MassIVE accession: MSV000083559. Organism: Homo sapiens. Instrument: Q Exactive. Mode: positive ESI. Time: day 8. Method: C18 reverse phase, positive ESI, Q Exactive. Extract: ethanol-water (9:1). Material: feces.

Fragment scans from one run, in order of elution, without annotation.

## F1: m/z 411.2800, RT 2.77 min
M/Z	rel. int.
59.050	76.2
71.049	47.2
81.070	64.2
85.029	39.2
85.065	54.5
93.070	68.3
95.049	42.0
95.086	75.3
97.065	34.7
99.044	79.4
105.070	41.9
107.086	84.4
109.065	78.0
109.101	43.0
111.081	35.0
119.086	48.2
121.065	91.7
121.101	57.7
123.081	68.2
125.096	100.0
127.075	47.7
133.101	60.8
135.080	43.6
137.096	38.5
143.107	54.8
145.101	49.1
147.117	37.1
149.096	49.9
153.091	38.4
159.117	37.0
163.076	55.1
165.091	35.8
183.102	33.9
217.159	83.8
291.170	76.6
411.284	69.6

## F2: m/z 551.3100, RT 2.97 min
M/Z	rel. int.
67.055	40.6
79.054	33.1
81.070	82.2
93.070	59.5
95.049	53.4
95.086	88.7
97.065	35.6
97.101	31.5
99.044	31.3
100.076	37.5
104.107	31.6
107.086	62.5
109.064	36.0
109.101	62.4
119.085	39.8
121.101	63.8
123.080	33.2
125.096	54.0
133.101	49.8
135.080	35.3
145.102	45.4
147.117	34.7
149.096	37.2
157.100	33.8
161.133	33.7
163.075	66.2
165.091	33.3
175.148	32.0
184.073	47.9
201.164	34.1
227.127	41.7
335.184	31.7
339.269	33.8
356.295	100.0
357.299	36.9
454.292	36.3

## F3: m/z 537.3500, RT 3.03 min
M/Z	rel. int.
55.055	19.0
59.050	19.4
67.054	23.6
69.070	24.7
79.055	20.7
81.070	43.6
83.049	20.4
85.065	27.8
93.070	33.2
95.049	20.2
95.086	55.2
97.065	28.5
105.070	23.9
107.086	45.3
109.065	26.3
109.101	38.8
111.080	20.3
119.086	28.3
121.065	22.6
121.101	40.1
123.081	46.3
123.117	22.9
125.096	51.7
133.101	27.9
135.081	21.6
137.096	19.6
141.091	24.0
145.101	24.0
147.117	28.6
149.096	22.9
151.112	19.4
159.117	22.4
163.111	23.4
165.091	21.7
169.122	23.9
537.346	100.0

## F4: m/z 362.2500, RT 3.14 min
M/Z	rel. int.
55.055	36.0
59.050	67.8
67.055	67.6
69.070	44.9
71.086	46.8
79.054	46.6
81.070	77.1
83.086	47.9
93.070	70.8
95.086	92.1
97.065	36.9
97.101	53.5
99.080	52.1
105.070	37.5
107.086	70.8
109.101	72.5
111.081	33.0
119.086	52.8
121.101	54.8
123.081	76.5
125.096	99.4
131.086	42.4
133.101	54.9
135.081	35.6
137.096	38.7
139.112	37.9
149.096	33.0
155.107	72.1
165.091	32.8
173.117	33.1
189.112	39.3
193.122	61.6
209.117	48.9
291.195	100.0
309.204	42.2
327.230	57.3

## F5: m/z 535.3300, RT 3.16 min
M/Z	rel. int.
67.055	22.8
69.070	21.3
71.049	17.9
79.054	18.5
81.070	41.8
83.049	19.7
83.086	17.0
85.065	18.2
89.060	18.3
93.070	34.0
95.049	17.9
95.086	41.1
97.065	21.3
97.101	23.4
99.044	26.2
105.070	23.6
107.086	39.0
109.065	20.0
109.101	36.0
111.080	17.7
119.086	28.1
121.101	26.0
123.081	26.5
125.096	50.6
131.085	20.0
133.101	29.7
137.096	20.4
143.107	24.7
145.101	20.9
149.096	18.1
153.091	17.4
159.117	21.5
171.116	19.3
189.112	19.6
227.127	19.4
535.331	100.0

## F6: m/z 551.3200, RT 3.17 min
M/Z	rel. int.
67.055	13.8
69.070	20.7
81.070	32.4
83.049	15.7
83.086	24.2
85.065	16.3
93.070	31.2
95.049	13.4
95.086	32.6
97.101	18.0
99.044	17.2
105.070	13.5
107.086	33.4
109.065	19.1
109.101	25.0
111.080	13.5
119.086	16.8
121.101	15.8
123.042	16.1
123.081	15.2
125.096	31.0
133.101	22.6
135.081	17.4
135.117	12.8
145.101	12.2
147.117	13.9
149.096	17.8
151.112	12.6
159.117	16.0
161.133	12.0
165.090	12.3
189.112	12.4
191.106	12.5
227.128	14.8
335.184	17.2
551.320	100.0

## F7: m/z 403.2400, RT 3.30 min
M/Z	rel. int.
67.055	48.2
71.049	30.8
71.086	34.7
79.054	35.7
81.070	79.4
83.086	47.8
85.065	32.5
91.054	30.8
93.070	66.3
95.086	100.0
97.065	30.4
97.101	41.1
99.044	75.8
99.080	44.7
105.070	35.8
107.086	71.6
109.065	31.9
109.101	80.8
111.080	33.2
119.086	48.1
121.101	51.7
123.081	35.2
125.096	77.3
133.101	57.9
135.117	40.1
137.096	34.6
145.101	31.2
147.117	33.2
151.112	32.0
155.106	32.0
163.112	35.0
183.102	84.4
189.113	39.5
227.128	51.9
277.216	42.8
351.255	62.4

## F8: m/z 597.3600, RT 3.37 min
M/Z	rel. int.
67.055	11.4
81.070	23.3
83.086	9.9
85.065	10.7
93.070	23.5
95.049	13.7
95.086	21.4
97.065	10.8
97.101	13.3
99.044	19.6
107.086	22.3
109.065	11.3
109.101	20.3
111.080	9.5
119.085	10.6
121.101	19.2
125.096	26.5
126.022	23.7
127.076	9.5
133.101	18.1
135.080	13.3
135.117	12.6
145.101	12.2
147.117	20.5
149.096	15.6
151.112	11.3
161.133	10.8
163.112	11.4
165.091	16.2
175.148	9.5
189.112	9.6
211.095	12.9
353.230	25.0
409.257	18.9
464.284	25.9
597.365	100.0

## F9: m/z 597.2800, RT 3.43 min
M/Z	rel. int.
69.070	25.3
81.070	54.2
83.086	33.8
89.060	21.1
93.070	34.3
95.086	45.8
97.101	26.4
99.044	28.9
105.070	21.9
107.086	40.5
109.065	26.5
109.101	48.5
111.081	20.9
119.086	23.4
121.101	27.4
123.080	20.3
125.096	55.7
126.022	40.1
127.111	32.6
133.101	25.7
135.117	21.4
141.018	29.8
147.117	29.3
153.091	20.3
159.117	21.2
161.132	27.8
165.091	23.9
211.095	45.6
227.127	20.4
285.126	22.4
291.118	55.8
366.324	32.9
384.334	39.9
409.181	29.6
464.283	58.8
597.288	100.0
